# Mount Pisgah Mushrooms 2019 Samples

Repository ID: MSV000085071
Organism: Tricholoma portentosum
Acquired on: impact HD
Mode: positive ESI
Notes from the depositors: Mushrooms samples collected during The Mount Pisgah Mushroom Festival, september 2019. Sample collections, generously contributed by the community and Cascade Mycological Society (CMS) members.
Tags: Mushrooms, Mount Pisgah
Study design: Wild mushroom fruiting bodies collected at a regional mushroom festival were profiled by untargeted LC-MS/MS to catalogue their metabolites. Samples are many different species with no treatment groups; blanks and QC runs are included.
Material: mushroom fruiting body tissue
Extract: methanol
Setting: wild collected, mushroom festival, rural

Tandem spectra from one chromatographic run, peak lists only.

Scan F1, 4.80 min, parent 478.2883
strong (>30%): 337.2635
medium (5-30%): 306.2674 338.2670
weak (<5%): 81.0394 95.0565 109.0740 121.0754 123.0914 154.9880 173.0003 216.0458 263.2225 307.2704 339.2702

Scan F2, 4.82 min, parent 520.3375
strong (>30%): 184.0535
medium (5-30%): 104.0794 185.0569 520.3370
weak (<5%): 86.0665 124.9743 258.0957 337.2636 502.3264

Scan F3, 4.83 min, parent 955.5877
strong (>30%): 337.2640 478.2886 647.3904
medium (5-30%): 184.0532 216.0456 306.2666 338.2672 460.2776 461.2797 479.2920 520.3375 521.3418 625.4108 648.3940

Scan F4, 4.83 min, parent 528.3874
strong (>30%): 236.1336 496.3599 497.3636
medium (5-30%): 237.1366 478.3488 479.3486 498.3647
weak (<5%): 144.0792 184.0532

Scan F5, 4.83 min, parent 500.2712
strong (>30%): 236.1333 457.2280
medium (5-30%): 107.0583 109.0740 184.0535 194.9839 237.1366 313.2652 333.2284 337.2634 439.2188 458.2271 497.2840 497.3612

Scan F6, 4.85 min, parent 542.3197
strong (>30%): 104.0793 483.2447
medium (5-30%): 146.9586 337.2645 484.2483 542.3200
weak (<5%): 86.0666 105.0827 184.0537 338.2675 439.2171 485.2506

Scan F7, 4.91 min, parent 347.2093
strong (>30%): 347.2088
medium (5-30%): 107.0587 109.0743 119.0585 133.0756 135.0927 145.0798 149.0734 159.0951 171.0577 171.0970 203.0879 287.1894 345.1926

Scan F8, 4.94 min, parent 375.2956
strong (>30%): 157.0795 260.2233 375.2999
medium (5-30%): 95.0574 109.0724 133.0782 197.1128 209.1127 235.1315 236.1340 249.1489 250.1579 261.2258 373.2248

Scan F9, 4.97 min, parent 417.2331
strong (>30%): 187.0921
medium (5-30%): 95.0566 98.9559 154.9876 188.0954 283.1930
weak (<5%): 109.0739 159.0583 173.0744 199.0948 201.1092 241.1800 263.2222 401.2275

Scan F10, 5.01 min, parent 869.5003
strong (>30%): 154.9880 263.2229 337.2641
medium (5-30%): 98.9557 173.0002 245.2112 264.2265 338.2672 417.2337
weak (<5%): 109.0741 151.1251 246.2146 339.2712 418.2374

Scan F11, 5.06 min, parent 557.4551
strong (>30%): 557.4547
medium (5-30%): 95.0569 119.0597 131.0608 133.0761 145.0778 161.1110 173.1123 175.1268 187.1297 279.2191 303.2217 521.4336 539.4447

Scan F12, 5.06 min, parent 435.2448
strong (>30%): 95.0567 98.9560 154.9878 263.2223 337.2632
medium (5-30%): 81.0392 109.0740 123.0912 133.0768 147.0935 161.1099 173.0000 245.2110 338.2674

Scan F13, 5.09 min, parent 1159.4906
strong (>30%): 498.3758 499.3805 520.3585 581.1439 1159.4899
medium (5-30%): 155.0479 433.2873 500.3813 521.3624 522.3543 582.1480
weak (<5%): 241.0918 480.3653 583.1525

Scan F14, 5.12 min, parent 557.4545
strong (>30%): 95.0574 121.0757 135.0925 173.1119 175.1279 217.1768 235.1898 253.2007 375.2957 554.3027 555.3243 557.4547
medium (5-30%): 151.0892 159.0948

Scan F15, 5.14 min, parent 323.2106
strong (>30%): 109.0751 123.0919 133.0762 245.1747 323.2082
medium (5-30%): 81.0394 83.0556 93.0404 105.0418 107.0586 135.0913 147.0933 151.0890 161.1116

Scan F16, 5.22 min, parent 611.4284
strong (>30%): 317.1975
medium (5-30%): 318.2010 377.3127
weak (<5%): 159.0949 195.0976 251.1641 253.1821 299.1891 315.1825 319.2062 378.3156

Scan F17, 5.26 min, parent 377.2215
strong (>30%): 313.1647 375.2416 377.2220
medium (5-30%): 107.0589 157.0809 159.0932 195.0984 209.1136 314.1711 337.1976 345.1924 375.2954
weak (<5%): 173.1140 183.0982

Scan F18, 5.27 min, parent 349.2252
strong (>30%): 349.2256
medium (5-30%): 107.0586 119.0594 121.0758 123.0899 147.0950 159.0935 161.1136 173.1120 187.0904 197.1105 253.1783 347.1738 347.2110

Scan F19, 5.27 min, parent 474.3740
strong (>30%): 236.1331 474.3745
medium (5-30%): 229.1784 237.1371 456.3631 457.3672
weak (<5%): 144.0788 179.0866 247.1903 313.2617

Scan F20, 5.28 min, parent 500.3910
strong (>30%): 236.1332 500.3911
medium (5-30%): 237.1366 482.3799
weak (<5%): 144.0786 162.0909 483.3837 498.3760

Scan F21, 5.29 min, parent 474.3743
strong (>30%): 236.1334 474.3745
medium (5-30%): 133.0773 135.0929 144.0787 173.1111 187.0911 187.1282 229.1785 237.1378 241.1796 456.3643 457.3696
weak (<5%): 119.0596

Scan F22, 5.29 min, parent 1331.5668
strong (>30%): 1331.5658
medium (5-30%): 155.0483 241.0915 327.1356
weak (<5%): 156.0515 259.1036 345.1472 431.1861 500.3955 625.2426 711.2931 729.2944 797.3265 901.3690

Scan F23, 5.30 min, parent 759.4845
strong (>30%): 489.3536 490.3577 543.4026 611.4673
medium (5-30%): 184.0536 229.1268 261.2067 277.2026 317.2371 351.2439 511.3742 544.4048 609.3528 612.4704

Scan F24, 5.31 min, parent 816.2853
strong (>30%): 309.0642
medium (5-30%): 91.0250 291.0529 310.0677 399.1154
weak (<5%): 292.0562 311.0699 321.0652 400.1193 427.1111 563.1691 816.2850

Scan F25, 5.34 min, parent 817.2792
strong (>30%): 309.0641
medium (5-30%): 91.0249 291.0526 310.0675 321.0648 399.1156
weak (<5%): 292.0559 311.0710 400.1185 427.1108 563.1682 703.1969

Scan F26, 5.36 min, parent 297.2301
strong (>30%): 183.1179
medium (5-30%): 79.0239 81.0396 83.0551 93.0411 95.0567 107.0577 109.0741 121.0751 135.0923 169.1374 184.1208 251.2219
weak (<5%): 145.0776

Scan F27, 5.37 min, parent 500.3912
strong (>30%): 236.1333 500.3910
medium (5-30%): 144.0785 237.1365 482.3798 483.3837
weak (<5%): 498.3740

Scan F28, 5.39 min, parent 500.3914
strong (>30%): 236.1334 500.3910
medium (5-30%): 237.1368 482.3807 498.3746
weak (<5%): 144.0785 480.3635 483.3853

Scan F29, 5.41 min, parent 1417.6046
strong (>30%): 1417.6042
medium (5-30%): 155.0469 241.0919 327.1334
weak (<5%): 156.0512 242.0919 259.1031 301.2073 328.1368 345.1434 413.1771 431.1862 625.2476 711.2832

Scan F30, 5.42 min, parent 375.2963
strong (>30%): 157.0791 195.0981 209.1141 223.1302 235.1325 249.1483 250.1562 251.1629 375.2962
medium (5-30%): 208.1062 211.1299 221.1156 234.1239 236.1364

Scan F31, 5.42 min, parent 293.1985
strong (>30%): 95.0203 151.0889
medium (5-30%): 81.0031 93.0410 95.0562 107.0588 121.0752 131.0613 145.0782 149.0729 152.0926 163.0907 165.1060 293.1983

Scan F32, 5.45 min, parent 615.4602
strong (>30%): 253.1799 319.2140
medium (5-30%): 171.0957 173.1115 197.1135 211.1314 255.1950 269.1745 299.1873 301.2052 315.1828 317.1995 320.2178 613.3771

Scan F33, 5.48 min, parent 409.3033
strong (>30%): 131.0608 145.0773 157.0781 169.0800 183.0963 185.1119 195.0969 197.1134 211.1298 223.1316 237.1474 363.2967 391.2902 409.3034

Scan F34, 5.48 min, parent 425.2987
strong (>30%): 107.0585 133.0767 145.0787 147.0934 157.0789 159.0947 173.0749 183.0974 197.1132 199.1295 227.1263 379.2914 407.2893 425.2984

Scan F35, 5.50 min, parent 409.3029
strong (>30%): 145.0779 157.0787 159.0949 171.0956 183.0964 185.1127 195.0973 197.1142 199.1289 209.1142 237.1475 361.2793 389.2747 391.2909

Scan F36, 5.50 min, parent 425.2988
strong (>30%): 107.0583 121.0759 133.0769 145.0781 147.0944 157.0792 159.0948 171.0953 173.0747 183.0970 197.1132 209.1149 407.2870 425.2998

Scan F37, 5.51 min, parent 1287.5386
strong (>30%): 1287.5372
medium (5-30%): 155.0475
weak (<5%): 156.0518 184.0526 241.0894 301.1176 317.2039 539.2075 625.2535 685.2729 711.2833 771.3119 797.3305 883.3616

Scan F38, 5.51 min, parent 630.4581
strong (>30%): 173.1111 211.1311 253.1793 255.1956 267.1601 269.1754 271.1910 299.1886 301.2048 313.1685 315.1841 317.2004 627.4175 630.4595

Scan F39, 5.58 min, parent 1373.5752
strong (>30%): 1373.5741
medium (5-30%): 155.0479
weak (<5%): 156.0509 215.0729 241.0921 299.1878 301.1168 327.1344 387.1572 453.1657 711.2866 771.3026 797.3268 969.4028

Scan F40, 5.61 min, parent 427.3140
strong (>30%): 107.0587 133.0760 145.0769 159.0946 171.0953 173.0753 183.0958 187.0903 191.0868 197.1134 199.1289 381.3063 391.2906 409.3019

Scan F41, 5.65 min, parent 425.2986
strong (>30%): 133.0768 145.0770 147.0939 157.0797 159.0949 161.0737 171.0948 197.1132 267.1588 275.1508 285.1730 301.1697 301.2039 409.3039

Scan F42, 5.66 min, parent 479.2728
strong (>30%): 371.2110 479.2726
medium (5-30%): 229.0679 325.2031 353.2001 372.2139 477.2584 477.2933
weak (<5%): 95.0567 165.0705 187.0912 326.2063 354.2028 476.2446

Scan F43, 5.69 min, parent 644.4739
strong (>30%): 474.3745 644.4735
medium (5-30%): 236.1330 333.2304 388.2263 406.2364 456.3651 475.3763 626.4633
weak (<5%): 144.0782 301.1998 329.1973 407.2375 627.4673

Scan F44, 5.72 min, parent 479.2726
strong (>30%): 371.2104 479.2725
medium (5-30%): 325.2020 353.1990 372.2145
weak (<5%): 165.0681 229.0680 326.2074 354.2010 373.2149 477.2921 477.3256

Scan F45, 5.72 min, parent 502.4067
strong (>30%): 236.1333 502.4061
medium (5-30%): 179.0866 237.1358 303.2204 484.3952 485.3991
weak (<5%): 144.0780 162.0893 238.1370 499.3732

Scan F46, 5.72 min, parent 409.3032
strong (>30%): 183.0967 185.1132 197.1139 209.1154 211.1291 223.1311 227.1237 237.1469 238.1556 239.1633 267.1594 363.2960 391.2926 409.3028

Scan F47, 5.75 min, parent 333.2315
strong (>30%): 107.0580 149.1090 331.2131
medium (5-30%): 93.0420 95.0573 105.0428 109.0751 121.0746 133.0748 135.0926 143.0621 147.0918 161.0369 173.1106

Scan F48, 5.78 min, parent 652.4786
strong (>30%): 652.4784
medium (5-30%): 236.1336 390.2418 391.2445 498.3760 499.3802
weak (<5%): 271.1924 299.1870 301.2040 315.1820 317.2015 372.2301 480.3658 649.4271

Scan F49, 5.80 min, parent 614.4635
strong (>30%): 460.3586 614.4621
medium (5-30%): 211.1297 236.1331 253.1801 299.1890 301.2047 390.2418 391.2442 442.3473 461.3613 513.3526
weak (<5%): 317.2001 372.2273

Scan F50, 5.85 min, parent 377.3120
strong (>30%): 157.0787 159.0947 377.3114
medium (5-30%): 142.0542 149.1088 158.0824 160.0982 171.0959 183.0969 197.1130 211.1294 251.1631 252.1701 253.1785

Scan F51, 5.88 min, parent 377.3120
strong (>30%): 157.0787 159.0945 377.3112
medium (5-30%): 142.0537 149.1092 158.0828 160.0975 171.0957 183.0969 197.1127 251.1642 252.1718 253.1790 375.2951

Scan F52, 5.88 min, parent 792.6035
strong (>30%): 756.5806 757.5831
medium (5-30%): 496.3597 497.3627 758.5864
weak (<5%): 236.1326 478.3485 759.5900 774.5909 775.6002

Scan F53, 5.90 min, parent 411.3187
strong (>30%): 133.0768 157.0788 195.0983 197.1137 211.1298 249.1482 251.1652 267.1587 269.1755 363.2960 393.3060 409.2643 409.3033 411.3176

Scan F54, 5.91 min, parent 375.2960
strong (>30%): 157.0784 195.0983 209.1144 223.1293 235.1291 249.1487 250.1553 251.1631 375.2954
medium (5-30%): 69.0389 159.0950 171.0962 208.1081 234.1232

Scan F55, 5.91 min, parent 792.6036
strong (>30%): 756.5810 757.5841
medium (5-30%): 481.2888 496.3602 497.3664 758.5894
weak (<5%): 184.0524 236.1324 478.3492 482.2913 759.5937 774.5916 775.5972

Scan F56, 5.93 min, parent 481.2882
strong (>30%): 355.2151 481.2882
medium (5-30%): 356.2182
weak (<5%): 357.2202 373.2262

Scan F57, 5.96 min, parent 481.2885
strong (>30%): 355.2160 481.2881
medium (5-30%): 356.2195 479.3092
weak (<5%): 187.0964 357.2214 373.2267 478.3290

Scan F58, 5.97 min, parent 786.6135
strong (>30%): 184.0531 750.5910 772.5771
medium (5-30%): 333.2302 474.3769 497.2831 498.2937 512.3541 628.4785 751.5964 756.5839 768.5964 773.5811 786.6093

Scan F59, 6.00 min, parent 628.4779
strong (>30%): 474.3752 628.4788
medium (5-30%): 236.1330 390.2408 391.2457 456.3643 475.3780
weak (<5%): 144.0777 237.1362 372.2302 457.3657 476.3809 625.3982 626.3985

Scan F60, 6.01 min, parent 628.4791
strong (>30%): 474.3750 628.4792
medium (5-30%): 236.1339 372.2304 390.2408 456.3636 475.3776
weak (<5%): 144.0782 191.1602 325.2268 391.2456 457.3670 625.3914 626.3933

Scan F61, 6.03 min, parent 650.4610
strong (>30%): 317.1991 563.3870 564.3933 647.4294 648.4314 650.4528
medium (5-30%): 173.1117 187.0916 269.1760 271.1906 299.1886 301.2035 315.1812 390.2395

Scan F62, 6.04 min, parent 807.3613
strong (>30%): 135.0172 247.0788 359.1375 471.1949 807.3609
medium (5-30%): 248.0824 360.1407 472.1982 583.2509 584.2543 695.3057 696.3101
weak (<5%): 361.1431 451.3128

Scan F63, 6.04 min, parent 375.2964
strong (>30%): 249.1492 250.1554 375.2956
medium (5-30%): 157.0787 169.0780 195.0978 197.1164 209.1133 223.1335 225.1450 235.1322 236.1362 251.1631 373.2999

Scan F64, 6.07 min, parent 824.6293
strong (>30%): 652.4805 706.5272 707.5327 756.5807 774.5935 775.5962 824.6283
medium (5-30%): 498.3745 512.3576 653.4844 776.5972 788.6069 792.6047 806.6211

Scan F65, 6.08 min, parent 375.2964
strong (>30%): 235.1321 249.1483 250.1563 375.2956
medium (5-30%): 157.0787 183.0965 195.0976 197.1139 208.1059 209.1141 211.1287 223.1326 234.1229 251.1612

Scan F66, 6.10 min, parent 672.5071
strong (>30%): 672.5054
medium (5-30%): 236.1332 388.2273 406.2363 502.4066 503.4128 654.4998
weak (<5%): 301.2029 355.1827 357.1971 359.2091 373.1899 407.2395 484.3967

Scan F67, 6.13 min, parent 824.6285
strong (>30%): 498.3758 652.4780 706.5283 774.5907 775.5938 824.6295
medium (5-30%): 512.3539 653.4830 707.5316 756.5789 757.5832 776.5944 788.6103 792.5963

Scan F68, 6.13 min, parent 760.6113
strong (>30%): 491.3690 498.3755 545.4181 613.4814 760.6118
medium (5-30%): 184.0533 263.2215 277.2031 337.2628 492.3726 499.3772 531.4013 546.4195 614.4872

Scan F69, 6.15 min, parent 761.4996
strong (>30%): 491.3692 492.3712 498.3761 545.4170 546.4211 613.4814
medium (5-30%): 184.0531 236.1326 263.2227 277.2021 337.2628 499.3802 531.4029 614.4863

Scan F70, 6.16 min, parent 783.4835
strong (>30%): 184.0530 685.5024 783.4806
medium (5-30%): 460.3581 513.3448 567.4001 611.3319 635.4631 668.5099 686.5063 687.5102 695.5203 736.5714 780.5518

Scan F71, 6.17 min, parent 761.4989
strong (>30%): 491.3690 492.3726 498.3758 545.4182 613.4814
medium (5-30%): 184.0527 236.1329 263.2226 277.2030 337.2633 499.3805 531.4016 546.4213 614.4863

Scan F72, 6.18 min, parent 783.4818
strong (>30%): 184.0536 685.5026 686.5058 783.4801
medium (5-30%): 497.2847 513.3497 567.4038 611.3297 635.4667 653.4756 687.5051 733.4417 736.5773 780.5545

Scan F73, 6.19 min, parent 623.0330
strong (>30%): 477.9852 540.0037 623.0316
medium (5-30%): 289.9310 301.2042 351.9503 393.9627 413.9703 415.9669 455.9825 457.9725 475.9898 541.0104 558.0141

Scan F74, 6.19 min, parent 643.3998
strong (>30%): 341.1986 355.1786 545.4181 640.4117 641.4111 643.4016
medium (5-30%): 95.0562 133.0758 327.1833 329.2025 337.1680 341.1633 425.2214 546.4221

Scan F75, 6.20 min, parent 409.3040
strong (>30%): 173.0751 191.0879 267.1594
medium (5-30%): 107.0585 135.0927 145.0768 174.0783 187.0919 199.0920 213.1092 268.1619 284.1624 391.2910 409.3032

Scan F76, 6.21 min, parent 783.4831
strong (>30%): 184.0535 685.5035 783.4826
medium (5-30%): 460.3563 497.2823 513.3506 611.3300 614.4633 635.4679 651.4611 686.5046 687.5092 695.5228 736.5781

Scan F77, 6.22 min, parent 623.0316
strong (>30%): 540.0050 623.0310
medium (5-30%): 331.9431 351.9497 393.9629 413.9691 415.9642 455.9841 475.9893 477.9855 541.0117 558.0134 621.4144 621.4507

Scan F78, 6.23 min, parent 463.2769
strong (>30%): 355.2152 463.2770
medium (5-30%): 356.2183
weak (<5%): 131.0220 357.2194 373.2258

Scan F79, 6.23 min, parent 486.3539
strong (>30%): 149.1096 315.2203
medium (5-30%): 107.0582 109.0385 125.1070 150.1134 163.1253 173.0761 191.0870 219.1931 245.1375 316.2234 447.2805
weak (<5%): 231.1224

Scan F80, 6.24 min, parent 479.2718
strong (>30%): 477.3291
medium (5-30%): 69.0372 123.0565 123.0920 147.0932 149.1096 191.1644 337.2644 355.2139 419.2880 459.3198 461.2016 463.2205 476.3154

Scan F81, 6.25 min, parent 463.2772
strong (>30%): 355.2150 463.2768
medium (5-30%): 356.2180
weak (<5%): 131.0219 357.2210 373.2267

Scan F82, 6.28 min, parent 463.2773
strong (>30%): 355.2149 463.2771
medium (5-30%): 356.2191
weak (<5%): 357.2204 373.2284 461.2965

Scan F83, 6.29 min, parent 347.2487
strong (>30%): 93.0411 107.0585 121.0748 149.1094
medium (5-30%): 95.0564 105.0419 119.0590 135.0927 145.0788 147.0930 163.1260 173.0759 191.0872 219.1925

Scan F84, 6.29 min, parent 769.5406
strong (>30%): 317.2338 481.2880 482.2941 769.5413
medium (5-30%): 187.0176 318.2371 483.2982
weak (<5%): 479.2731 484.2999 679.4768 732.5783 750.5945 766.5439 767.5305

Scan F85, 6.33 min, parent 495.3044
strong (>30%): 495.3040
medium (5-30%): 355.2151 356.2182
weak (<5%): 236.1341 357.2243 373.2262 463.2755 464.2798 480.3626 493.3236 493.3805

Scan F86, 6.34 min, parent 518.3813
strong (>30%): 149.1091 315.2198
medium (5-30%): 125.1058 147.0935 163.1267 173.0763 184.0533 191.0865 219.1933 231.1210 245.1397 316.2236
weak (<5%): 145.0764 199.1296

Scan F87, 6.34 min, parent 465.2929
strong (>30%): 465.2920
medium (5-30%): 355.2154 357.2314 463.2782 463.3058
weak (<5%): 133.0782 161.1091 173.1106 227.1254 251.1581 356.2219 358.2334 375.2382 419.2965

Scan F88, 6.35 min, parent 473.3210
strong (>30%): 149.1090 315.2201
medium (5-30%): 81.0395 107.0590 121.0749 135.0931 147.0943 173.0748 191.0868 219.1931 227.1240 231.1201 245.1372 316.2256

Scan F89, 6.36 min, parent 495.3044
strong (>30%): 495.3040
medium (5-30%): 355.2150 356.2190
weak (<5%): 236.1335 357.2184 373.2274 463.2763 493.3248

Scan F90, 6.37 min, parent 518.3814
strong (>30%): 149.1094 315.2202
medium (5-30%): 125.1071 147.0927 163.1264 184.0525 191.0866 219.1928 227.1268 231.1215 245.1370 316.2241
weak (<5%): 121.0752 135.0917

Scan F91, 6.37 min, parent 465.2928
strong (>30%): 357.2289 463.2791 463.3074 465.2930
medium (5-30%): 107.0566 157.0751 159.0962 355.2193 356.2243 358.2345 421.3109 447.2812 462.3021
weak (<5%): 183.0986
